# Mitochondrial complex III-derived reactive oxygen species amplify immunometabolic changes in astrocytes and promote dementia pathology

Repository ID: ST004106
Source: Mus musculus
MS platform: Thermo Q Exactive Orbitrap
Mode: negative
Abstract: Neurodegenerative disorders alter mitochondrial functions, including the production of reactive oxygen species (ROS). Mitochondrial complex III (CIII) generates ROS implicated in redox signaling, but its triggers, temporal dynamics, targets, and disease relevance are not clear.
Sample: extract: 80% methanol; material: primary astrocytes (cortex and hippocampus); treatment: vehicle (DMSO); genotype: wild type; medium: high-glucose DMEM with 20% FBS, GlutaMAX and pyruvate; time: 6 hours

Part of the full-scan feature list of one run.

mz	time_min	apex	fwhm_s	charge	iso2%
191.057	6.85	1.4e5	5	-	-
188.094	6.85	1.3e5	7	-	-
199.073	6.85	1.3e5	7	-	-
164.047	6.85	1.2e5	9	-	-
153.067	6.85	1.2e5	6	-	-
122.072	6.85	1.0e5	5	-	-
130.050	6.85	9.9e4	11	-	-
178.051	6.85	9.6e4	6	-	-
92.025	6.85	9.2e4	5	-	-
201.017	6.85	9.1e4	53	-	-
201.035	6.85	9.0e4	91	-	-
182.046	6.85	9.0e4	6	-	-
119.025	6.85	8.9e4	5	-	-
176.093	6.85	7.6e4	7	-	-
146.046	6.85	7.2e4	6	-	-
169.051	6.85	7.0e4	5	-	-
311.023	6.85	6.6e4	15	-	-
149.035	6.85	6.0e4	17	-	-
197.057	6.85	5.9e4	7	-	-
162.031	6.85	4.6e4	16	-	-
111.056	6.85	4.5e4	19	-	-
108.045	6.85	4.3e4	12	-	-
130.081	6.87	2.6e5	15	-	-
377.156	6.87	8.3e4	12	-	-
168.999	6.87	4.0e4	11	-	-
601.171	6.87	3.8e4	7	-	-
371.032	6.87	3.6e4	10	-	-
230.021	6.87	3.4e4	9	-	-
231.018	6.87	3.4e4	11	-	-
317.148	6.89	1.1e5	13	-	-
519.168	6.89	3.5e4	9	-	-
130.094	6.91	1.9e5	13	-	-
130.080	6.91	1.3e5	10	-	-
202.108	6.91	5.7e4	16	-	-
208.934	6.91	5.5e4	27	-	-
246.057	6.91	3.4e4	15	-	-
124.999	6.91	2.9e4	26	-	-
283.164	6.93	2.3e5	13	-	-
215.064	6.93	1.8e5	16	-	-
158.118	6.93	9.6e4	11	-	-
485.184	6.93	8.9e4	12	-	-
567.186	6.93	7.6e4	12	-	-
110.976	6.93	7.2e4	16	-	-
248.054	6.93	6.9e4	30	-	-
228.064	6.93	4.4e4	12	-	-
123.028	6.93	3.2e4	44	-	-
170.079	6.95	1.0e5	13	-	-
226.075	6.95	9.7e4	13	-	-
425.175	6.95	6.2e4	11	-	-
170.997	6.95	4.0e4	89	-	-
132.868	6.95	2.9e4	21	-	-
188.046	6.97	2.6e5	17	1	33
343.172	6.97	2.1e5	11	1	15
285.089	6.97	6.6e4	13	-	-
486.185	6.97	4.9e4	11	-	-
345.097	6.97	4.3e4	11	-	-
189.034	6.97	3.2e4	10	-	-
138.987	6.99	8.0e4	275	-	-
130.077	6.99	4.2e4	15	-	-
195.033	6.99	4.0e4	11	-	-
276.021	6.99	2.8e4	8	-	-
127.015	7.02	3.9e5	79	-	-
274.024	7.02	1.5e5	12	-	-
356.027	7.02	7.0e4	12	-	-
258.083	7.02	6.0e4	13	-	-
180.033	7.02	4.5e4	15	-	-
151.007	7.02	4.0e4	10	-	-
130.103	7.02	3.9e4	8	-	-
130.066	7.02	3.3e4	10	-	-
130.107	7.02	2.9e4	10	-	-
165.076	7.04	3.0e5	10	-	-
214.015	7.04	1.5e5	16	-	-
189.971	7.04	7.7e4	12	-	-
201.053	7.04	5.6e4	12	-	-
216.990	7.04	4.9e4	12	-	-
627.194	7.04	2.9e4	10	-	-
112.922	7.10	5.1e4	33	-	-
218.112	7.10	4.6e4	12	-	-
190.051	7.10	4.5e4	16	-	-
160.907	7.10	2.8e4	9	-	-
117.056	7.12	1.8e5	22	-	-
300.094	7.12	1.4e5	12	-	-
437.214	7.12	5.3e4	13	-	-
207.077	7.12	4.9e4	17	-	-
219.101	7.12	3.5e4	16	-	-
281.099	7.14	3.6e5	16	1	-
254.080	7.14	2.6e5	15	1	30
176.093	7.14	2.1e5	15	1	-
322.077	7.14	8.4e4	16	-	-
300.106	7.16	1.7e5	12	-	-
382.096	7.16	9.6e4	12	1	-
146.082	7.16	4.8e4	16	-	-
382.109	7.16	3.6e4	9	-	-
442.105	7.16	3.4e4	9	-	-
318.028	7.16	2.8e4	12	-	-
267.073	7.18	1.7e5	13	1	-
130.051	7.18	1.5e5	17	-	-
360.115	7.18	4.1e4	12	-	-
168.041	7.18	3.2e4	12	-	-
141.012	7.18	3.2e4	10	-	-
662.085	7.18	3.0e4	12	-	-
486.049	7.18	2.9e4	10	-	-
380.004	7.18	2.9e4	13	-	-
201.016	7.20	9.8e4	44	-	-
866.589	7.20	3.1e4	11	-	-
580.114	7.24	3.5e4	25	-	-
130.014	7.24	2.9e4	15	-	-
122.025	7.26	3.0e5	23	-	-
437.107	7.26	4.6e4	15	-	-
370.075	7.26	4.1e4	35	-	-
284.167	7.26	3.8e4	18	-	-
183.041	7.26	2.8e4	17	-	-
130.083	7.28	3.9e5	10	-	-
196.072	7.28	3.8e5	11	1	-
130.047	7.28	9.6e4	12	-	-
227.092	7.28	7.9e4	15	-	-
578.116	7.28	7.6e4	33	-	-
733.158	7.28	3.1e4	20	1	-
629.193	7.28	3.0e4	10	-	-
343.172	7.30	2.1e5	12	1	16
130.127	7.30	9.4e4	12	-	-
649.190	7.30	6.0e4	15	1	37
450.077	7.30	3.8e4	21	-	-
84.951	7.30	3.7e4	18	-	-
115.921	7.30	3.5e4	53	-	-
452.077	7.30	3.4e4	21	-	-
250.051	7.30	3.3e4	16	-	-
130.091	7.32	3.5e5	10	1	-
414.110	7.32	3.2e5	20	1	29
283.164	7.32	2.7e5	16	-	-
436.105	7.32	1.9e5	16	-	-
485.184	7.32	1.1e5	11	1	32
130.095	7.32	9.9e4	13	-	-
226.075	7.32	7.2e4	12	-	-
425.175	7.32	6.4e4	12	-	-
569.184	7.32	4.1e4	12	-	-
330.057	7.32	3.1e4	33	-	-
122.025	7.34	3.1e5	39	-	-
130.126	7.34	1.1e5	11	-	-
567.187	7.34	1.0e5	12	-	-
627.195	7.34	6.1e4	16	1	-
556.121	7.34	5.6e4	28	-	-
138.031	7.34	4.9e4	63	-	-
167.931	7.34	3.9e4	12	-	-
709.197	7.34	3.7e4	10	-	-
148.040	7.34	2.8e4	135	-	-
198.074	7.34	2.8e4	16	-	-
496.113	7.36	1.9e5	34	1	32
82.954	7.36	1.1e5	16	-	-
518.107	7.36	6.8e4	36	1	-
568.188	7.36	6.1e4	12	-	-
294.093	7.36	3.4e4	18	-	-
180.041	7.36	3.0e4	17	-	-
148.007	7.38	6.3e4	12	-	-
201.012	7.38	3.4e4	20	-	-
579.118	7.40	4.8e4	20	-	-
558.120	7.40	3.0e4	31	-	-
169.062	7.42	6.9e4	17	-	-
662.086	7.44	3.5e4	10	-	-
557.123	7.44	3.2e4	32	-	-
225.024	7.47	5.4e4	13	-	-
121.050	7.49	3.2e5	14	-	-
190.072	7.49	1.8e5	15	-	-
162.042	7.49	3.6e4	18	-	-
133.052	7.51	3.6e4	18	-	-
112.040	7.53	1.5e5	47	-	-
367.028	7.53	4.0e4	40	-	-
141.022	7.53	3.4e4	8	-	-
651.021	7.53	3.0e4	13	-	-
592.014	7.53	2.8e4	13	-	-
253.093	7.53	2.8e4	42	-	-
118.023	7.53	2.8e4	67	-	-
238.989	7.55	5.7e4	40	-	-
568.052	7.55	2.8e4	18	-	-
383.029	7.57	3.4e4	20	-	-
463.008	7.57	3.2e4	20	-	-
201.035	7.59	9.4e4	36	-	-
326.124	7.59	6.4e4	14	-	-
192.070	7.59	3.1e4	10	-	-
141.011	7.61	3.9e4	55	-	-
205.089	7.63	3.7e4	9	-	-
570.110	7.63	2.8e4	15	-	-
509.100	7.65	4.3e4	18	-	-
345.094	7.68	3.4e5	18	1	14
285.085	7.68	2.8e5	16	1	-
196.028	7.68	1.8e5	13	-	-
216.087	7.68	1.2e5	24	-	-
242.078	7.68	8.6e4	15	-	-
487.105	7.68	8.4e4	18	1	-
148.037	7.68	3.6e4	11	-	-
143.916	7.68	3.5e4	73	-	-
307.067	7.68	2.9e4	10	-	-
261.041	7.68	2.8e4	13	-	-
427.097	7.70	1.3e5	20	1	11
434.124	7.70	8.6e4	13	-	-
149.043	7.70	6.6e4	10	-	-
207.999	7.70	5.5e4	18	-	-
204.080	7.70	4.8e4	13	-	-
256.059	7.70	4.2e4	21	-	-
569.108	7.70	4.2e4	19	-	-
576.135	7.70	3.6e4	11	-	-
367.088	7.70	3.6e4	18	-	-
225.064	7.70	2.9e4	13	-	-
206.002	7.72	1.5e5	15	-	-
222.098	7.72	8.8e4	16	-	-
223.082	7.72	7.1e4	15	-	-
178.018	7.72	6.3e4	15	-	-
292.140	7.72	6.1e4	16	-	-
258.074	7.72	6.1e4	13	-	-
283.078	7.72	5.8e4	16	-	-
574.078	7.72	5.1e4	13	1	43
150.023	7.72	4.7e4	11	-	-
285.094	7.72	4.2e4	14	-	-
235.953	7.72	4.0e4	14	-	-
374.115	7.72	2.9e4	11	-	-
429.153	7.72	2.8e4	8	-	-
100.040	7.74	6.8e4	18	-	-
434.063	7.74	5.8e4	14	-	-
116.050	7.74	5.2e4	15	-	-
516.126	7.74	4.2e4	11	-	-
461.088	7.74	2.9e4	10	-	-
372.058	7.76	2.9e5	15	1	17
319.076	7.76	1.4e5	11	-	-
292.052	7.76	1.4e5	14	-	-
233.021	7.76	1.3e5	15	-	-
454.061	7.76	1.0e5	14	1	-
379.085	7.76	9.1e4	10	-	-
188.036	7.76	5.9e4	14	-	-
536.064	7.76	3.1e4	15	-	-
435.126	7.76	2.8e4	11	-	-
432.066	7.78	1.8e5	16	-	-
514.069	7.78	1.0e5	18	1	35
521.096	7.78	4.0e4	10	-	-
199.072	7.78	3.1e4	16	-	-
149.041	7.78	2.9e4	14	-	-
160.061	7.80	4.0e5	13	1	-
596.073	7.80	5.7e4	19	-	-
266.011	7.80	3.6e4	10	-	-
215.032	7.82	5.4e4	14	-	-
350.109	7.82	3.1e4	9	-	-
141.022	7.84	3.2e4	35	-	-
320.066	7.86	4.8e4	9	-	-
199.038	7.88	6.8e4	12	-	-
263.023	7.88	6.0e4	20	-	-
187.031	7.90	4.1e4	10	-	-
89.020	7.93	1.2e5	11	-	-
269.979	7.93	5.1e4	16	-	-
283.068	7.93	4.8e4	17	-	-
274.112	7.93	4.1e4	10	-	-
102.028	7.93	3.2e4	7	-	-
375.044	7.95	7.7e4	19	-	-
244.065	7.95	6.9e4	16	-	-
211.008	7.95	5.7e4	15	-	-
206.991	7.95	4.4e4	16	-	-
171.947	7.95	4.3e4	17	-	-
139.040	7.95	3.1e4	7	-	-
243.967	7.95	3.0e4	10	-	-
270.975	7.97	1.7e5	16	-	-
221.012	7.97	1.4e5	14	-	-
89.030	7.97	1.1e5	21	-	-
173.012	7.97	9.3e4	17	-	-
192.998	7.97	8.9e4	17	-	-
172.018	7.97	3.7e4	14	-	-
187.001	7.97	3.4e4	14	-	-
125.001	7.97	3.3e4	7	-	-
290.983	7.97	3.3e4	10	-	-
192.002	7.97	3.2e4	15	-	-
478.033	7.97	3.0e4	12	-	-
288.986	7.99	3.4e5	16	-	-
291.057	7.99	1.7e5	11	1	-
179.056	7.99	1.6e5	14	-	-
403.058	7.99	1.3e5	15	1	41
287.989	7.99	9.3e4	15	-	-
433.068	7.99	7.2e4	27	-	-
508.044	7.99	5.6e4	22	-	-
217.020	7.99	4.8e4	21	-	-
538.042	7.99	3.9e4	15	-	-
253.018	7.99	3.4e4	9	-	-
673.015	7.99	3.1e4	19	-	-
233.033	8.01	2.9e5	17	-	-
313.026	8.01	2.4e5	21	-	-
343.049	8.01	2.1e5	12	1	-
129.017	8.01	1.1e5	16	-	-
125.001	8.01	4.6e4	6	-	-
253.030	8.01	2.8e4	7	-	-
146.082	8.03	2.4e5	15	-	-
115.021	8.03	2.2e5	15	-	-
146.983	8.03	7.5e4	12	-	-
71.014	8.03	5.8e4	15	-	-
114.024	8.03	5.4e4	11	-	-
531.003	8.03	5.3e4	20	-	-
652.022	8.03	4.0e4	10	-	-
545.069	8.03	3.4e4	11	-	-
457.035	8.03	3.3e4	9	-	-
761.580	8.03	2.9e4	6	-	-
122.025	8.05	2.9e5	9	-	-
232.036	8.05	2.6e5	17	1	-
373.047	8.05	2.4e5	19	1	-
507.042	8.05	1.3e5	25	-	-
395.029	8.05	1.1e5	20	1	36
395.042	8.05	8.9e4	17	-	-
315.024	8.05	8.7e4	20	-	-
162.023	8.05	8.6e4	12	-	-
567.051	8.05	7.9e4	19	1	55
94.972	8.05	7.1e4	221	-	-
174.002	8.05	6.2e4	17	-	-
509.040	8.05	5.2e4	19	-	-
477.031	8.05	5.2e4	16	-	-
201.057	8.05	4.3e4	10	-	-
456.053	8.05	3.3e4	12	-	-
329.013	8.05	3.3e4	19	-	-
591.013	8.07	1.0e5	20	1	55
486.049	8.07	7.0e4	26	-	-
455.051	8.07	6.6e4	17	-	-
487.046	8.07	5.8e4	29	-	-
537.039	8.07	5.5e4	14	-	-
133.031	8.07	5.1e4	15	-	-
289.985	8.07	4.0e4	16	-	-
409.014	8.07	3.6e4	20	-	-
94.990	8.07	2.8e4	104	-	-
89.046	8.09	1.7e5	6	-	-
447.034	8.09	9.9e4	22	-	-
314.028	8.09	8.2e4	20	-	-
651.020	8.09	4.2e4	21	-	-
89.013	8.09	4.2e4	16	-	-
89.038	8.09	4.2e4	10	-	-
515.057	8.09	4.1e4	19	-	-
141.067	8.09	4.0e4	22	-	-
539.039	8.09	3.4e4	12	-	-
441.014	8.09	3.3e4	27	-	-
302.027	8.09	3.2e4	6	-	-
146.046	8.11	7.9e4	16	-	-
455.037	8.11	6.7e4	21	-	-
128.072	8.11	5.4e4	21	-	-
228.085	8.11	3.9e4	16	-	-
89.034	8.11	3.8e4	19	-	-
141.056	8.11	3.0e4	53	-	-
525.041	8.11	2.9e4	9	-	-
122.025	8.13	3.0e5	9	-	-
320.971	8.13	2.9e4	24	-	-
116.066	8.15	4.3e4	5	-	-
141.012	8.17	3.9e4	74	-	-
174.077	8.17	3.6e4	12	-	-
89.037	8.17	3.1e4	7	-	-
127.015	8.19	3.7e5	17	-	-
288.094	8.19	4.4e4	12	-	-
648.070	8.19	4.0e4	20	-	-
649.072	8.19	3.3e4	7	-	-
650.068	8.19	2.8e4	12	-	-
564.101	8.21	9.8e4	15	1	33
624.109	8.21	4.5e4	12	-	-
176.027	8.21	4.0e4	16	-	-
177.982	8.21	3.5e4	58	-	-
178.978	8.24	1.0e5	349	-	-
234.038	8.24	3.3e4	14	-	-
621.158	8.24	3.3e4	9	-	-
208.934	8.24	3.1e4	15	-	-
482.097	8.26	2.0e5	16	1	28
174.030	8.26	1.4e5	15	-	-
422.089	8.26	9.7e4	15	1	-
542.106	8.26	7.5e4	20	-	-
116.066	8.26	6.9e4	11	-	-
539.155	8.26	4.5e4	11	1	-
599.164	8.26	4.4e4	10	-	-
504.092	8.26	4.0e4	15	-	-
116.078	8.26	3.9e4	12	-	-
705.127	8.26	3.3e4	9	-	-
400.094	8.28	3.0e5	16	1	22
255.132	8.28	1.3e5	14	-	-
315.141	8.28	1.1e5	11	1	-
436.061	8.28	5.1e4	16	1	52
543.108	8.28	4.7e4	20	-	-
244.067	8.28	3.6e4	19	-	-
600.165	8.28	2.9e4	11	-	-
340.086	8.30	3.4e5	16	1	11
196.072	8.30	5.5e4	15	-	-
457.152	8.30	5.4e4	11	1	-
134.028	8.30	3.4e4	11	-	-
681.167	8.30	2.9e4	9	-	-
201.049	8.32	2.0e5	16	-	-
236.060	8.32	9.5e4	14	-	-
121.944	8.32	5.5e4	30	-	-
313.125	8.32	5.2e4	11	-	-
455.136	8.32	3.3e4	7	-	-
133.052	8.32	3.3e4	30	-	-
283.078	8.32	3.0e4	25	-	-
168.078	8.34	1.0e5	19	-	-
537.139	8.34	4.7e4	10	-	-
544.105	8.34	3.7e4	14	-	-
253.117	8.34	3.7e4	11	-	-
338.071	8.36	1.3e5	14	-	-
138.031	8.36	4.8e4	29	-	-
162.077	8.36	2.8e4	12	-	-
217.083	8.38	1.3e5	15	-	-
196.059	8.38	1.0e5	14	-	-
398.079	8.38	8.8e4	14	1	22
480.082	8.38	8.2e4	12	1	29
199.034	8.38	3.6e4	9	-	-
420.073	8.40	4.8e4	14	-	-
562.085	8.40	3.9e4	12	-	-
